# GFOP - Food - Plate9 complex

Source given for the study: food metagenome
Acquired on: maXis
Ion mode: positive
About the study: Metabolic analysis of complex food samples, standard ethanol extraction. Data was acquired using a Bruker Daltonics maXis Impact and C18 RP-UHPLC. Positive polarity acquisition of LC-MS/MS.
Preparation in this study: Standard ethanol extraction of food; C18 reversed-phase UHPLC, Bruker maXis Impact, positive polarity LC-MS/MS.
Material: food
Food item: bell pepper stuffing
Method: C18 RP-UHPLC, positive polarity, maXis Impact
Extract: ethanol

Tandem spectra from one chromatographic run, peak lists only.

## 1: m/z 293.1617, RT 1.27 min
strong (>30%): 147.0438
medium (5-30%): 119.0489 148.0488 193.0523 237.0760 293.1635
weak (<5%): 84.0450 91.0539 129.1143 133.0291 136.0772 161.0556 165.0553 216.1012 275.1561

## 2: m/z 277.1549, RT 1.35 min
strong (>30%): 132.0433 146.0598 190.0867 218.0812
medium (5-30%): 133.0468 147.0449 147.0610 189.0573 191.0896 219.0860 277.1562
weak (<5%): 87.0429 104.0505 121.0259 128.0506 131.0478 140.1069

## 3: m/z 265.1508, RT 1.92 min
strong (>30%): 145.0281 177.0540
medium (5-30%): 84.0802 112.1129 117.0315 120.0786 123.0424 135.0431 146.0298 149.0150 149.0331 149.0581 222.1124

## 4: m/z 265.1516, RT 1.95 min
strong (>30%): 117.0329 145.0278 177.0540
medium (5-30%): 112.1104 123.0435 146.0312 149.0582 178.0612 201.1288
weak (<5%): 120.0805

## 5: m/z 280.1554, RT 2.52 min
strong (>30%): 145.0262 177.0544 221.0798
medium (5-30%): 117.0343 131.0464 178.0604 189.0528 206.0582 222.0849
weak (<5%): 149.0600

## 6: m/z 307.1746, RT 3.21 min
strong (>30%): 175.0387 251.0912
medium (5-30%): 119.0486 147.0431 177.0542 207.0655
weak (<5%): 164.0461 208.0687 236.0678 252.0943

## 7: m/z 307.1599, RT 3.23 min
strong (>30%): 175.0391 207.0651 251.0916
medium (5-30%): 119.0487 147.0439 252.0946 278.0583 293.0811
weak (<5%): 147.1229 157.0383 164.0471 173.1025 177.0542 179.0717 208.0701 235.0721 236.0700 295.0961

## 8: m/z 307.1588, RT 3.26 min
strong (>30%): 251.0916
medium (5-30%): 119.0509 147.0436 147.1221 175.0391 207.0657 236.0686 278.0597 293.0794 295.0949
weak (<5%): 70.0647 129.0247 157.0370 173.1050 177.0527 235.0758 252.0936 294.0831

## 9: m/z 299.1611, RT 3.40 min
strong (>30%): 147.1230 278.0576 293.0801 295.0945
medium (5-30%): 130.0964 173.1017 185.0719 198.1040 201.0531 207.0781 235.0717 236.0802 250.0610 252.0739 262.0554 263.0698 267.0991 277.0856 279.0588 283.1084 294.0882 296.1007

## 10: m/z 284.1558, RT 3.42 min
strong (>30%): 147.1241 235.0745 247.0743 263.0698 265.0855
medium (5-30%): 115.0551 121.0280 129.1118 130.0976 135.0418 171.0424 173.1034 201.0554 207.0779 209.0945 210.0762 219.0805 236.0812 237.0901 248.0794 264.0756 266.0895

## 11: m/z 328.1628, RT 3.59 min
strong (>30%): 125.0690 158.0949 171.0739
medium (5-30%): 114.0525 143.0674 144.0793 156.0769 159.0989 168.0772 170.0572 170.0955 185.1054 196.0733
weak (<5%): 116.0654 126.0757 130.0627 169.0836 172.0756 184.0722 185.0701 186.1084 311.1345

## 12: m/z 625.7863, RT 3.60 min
strong (>30%): 622.0233 623.0261
medium (5-30%): 477.9845 535.7552 539.9987 541.0031 616.7802 617.2795 617.7823 624.0254
weak (<5%): 145.0474 177.0532 331.9479 393.9655 455.9790 475.9921 536.2545 558.0094 559.0128 592.3788 593.3802 621.9285

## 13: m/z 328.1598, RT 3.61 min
strong (>30%): 125.0682 158.0929 171.0736 185.1037
medium (5-30%): 114.0532 116.0692 143.0725 144.0778 159.0949 168.0765 170.0584 170.0927 184.0697 185.0812 196.0728 216.0993 222.1061 299.1462
weak (<5%): 169.0800 186.1069 213.0951 274.1101

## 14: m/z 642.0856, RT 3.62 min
strong (>30%): 207.0611
medium (5-30%): 175.0355 176.0162 208.0648 351.0995
weak (<5%): 128.0132 147.0412 194.0271 235.0552 317.0606 334.0671 369.1112

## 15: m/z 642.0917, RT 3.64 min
strong (>30%): 207.0630
medium (5-30%): 175.0377 176.0181 208.0671 351.1064
weak (<5%): 119.0475 128.0154 147.0405 177.0205 194.0276 235.0576 334.0688 369.1137

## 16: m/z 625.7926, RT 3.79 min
strong (>30%): 622.0291 623.0321
medium (5-30%): 535.7578 540.0071 541.0079 592.3880 616.7892 617.2903 624.0353
weak (<5%): 145.0503 351.9614 413.9780 415.9726 455.9892 475.9940 476.9964 477.9890 478.9876 536.2623 558.0197 559.0186 617.7900

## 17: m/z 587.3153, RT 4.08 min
strong (>30%): 120.0808 207.1134 217.1333 235.1068 245.1293 534.7787 535.2791
medium (5-30%): 70.0656 218.1360 226.1192 233.1628 314.1499 332.1591 348.1946 364.1662 382.1782 486.2580 499.2638 526.2691 526.7651 584.3147 584.8093

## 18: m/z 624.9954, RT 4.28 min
strong (>30%): 622.0289
medium (5-30%): 540.0063 623.0317
weak (<5%): 475.9919 477.9891 558.0171

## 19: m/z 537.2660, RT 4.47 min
strong (>30%): 537.2670
medium (5-30%): 120.0811 140.1035 173.1222 203.0500 204.0537 357.2063 358.2011 359.2191 375.2112 423.2360 457.1963 457.7125 526.7574

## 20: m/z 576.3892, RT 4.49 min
strong (>30%): 576.3879
medium (5-30%): 110.0697 120.0808 129.0992 136.0773 157.0990 189.1571 213.1634 233.1718 235.1140 253.1914 255.2124 273.2245

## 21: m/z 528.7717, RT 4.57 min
strong (>30%): 528.7712
medium (5-30%): 145.0480 416.3523 417.3520 457.2033 457.7067 519.7670 520.2643
weak (<5%): 85.0270 97.0271 133.0483 161.1311 255.2068 418.3595 463.2595 520.7636

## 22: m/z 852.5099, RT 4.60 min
strong (>30%): 852.5104
weak (<5%): 301.2202 850.4860

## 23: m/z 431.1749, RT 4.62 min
strong (>30%): 219.0188 237.0277 279.0393
medium (5-30%): 95.0864 119.0857 121.0997 157.1025 158.9956 177.0045 189.0077 189.1656 191.0387 200.0435 201.0061 248.0567 255.0420 261.0291 280.0464 312.1208 321.0502 353.1776 357.1763

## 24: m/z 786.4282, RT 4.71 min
strong (>30%): 468.2068 786.4268
medium (5-30%): 84.0818 144.1005 306.1523 450.1972 451.2001 466.1931 469.2098 470.2140
weak (<5%): 109.0994 119.0860 121.0997 127.0394 145.1025 149.1343 189.1630 205.1922 246.1345 304.1393 307.1585 718.3600

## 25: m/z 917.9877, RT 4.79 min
strong (>30%): 917.9835
medium (5-30%): 86.0962 197.1298 243.1344
weak (<5%): 120.1280 177.0530 356.2116

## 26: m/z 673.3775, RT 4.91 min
strong (>30%): 673.3751
medium (5-30%): 203.0534 493.3162 494.3105 495.3289 496.3345 497.3377
weak (<5%): 149.1296 177.0562 293.2744 670.3611

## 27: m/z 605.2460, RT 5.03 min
strong (>30%): 279.0386
medium (5-30%): 85.0283 129.0531 219.0167 237.0281 261.0289 271.2401 280.0433 297.0511 321.0506 335.0643 347.0291 389.0391 407.0502 467.0692 489.2538
weak (<5%): 149.1317 161.1327 201.0066 255.0380 307.0372 390.0404

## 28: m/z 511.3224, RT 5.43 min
strong (>30%): 511.3251
medium (5-30%): 203.0524 331.2616
weak (<5%): 332.2715 333.2786

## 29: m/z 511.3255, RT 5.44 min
strong (>30%): 511.3235
medium (5-30%): 203.0527 331.2619
weak (<5%): 184.0751 204.0604 332.2623 333.2732

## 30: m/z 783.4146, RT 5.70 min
strong (>30%): 783.4132
weak (<5%): 85.0287 129.0515 135.1179 149.1319 184.0750 271.2442 317.0499 391.1852 493.1508 507.2670 637.3621 653.3255 780.8978
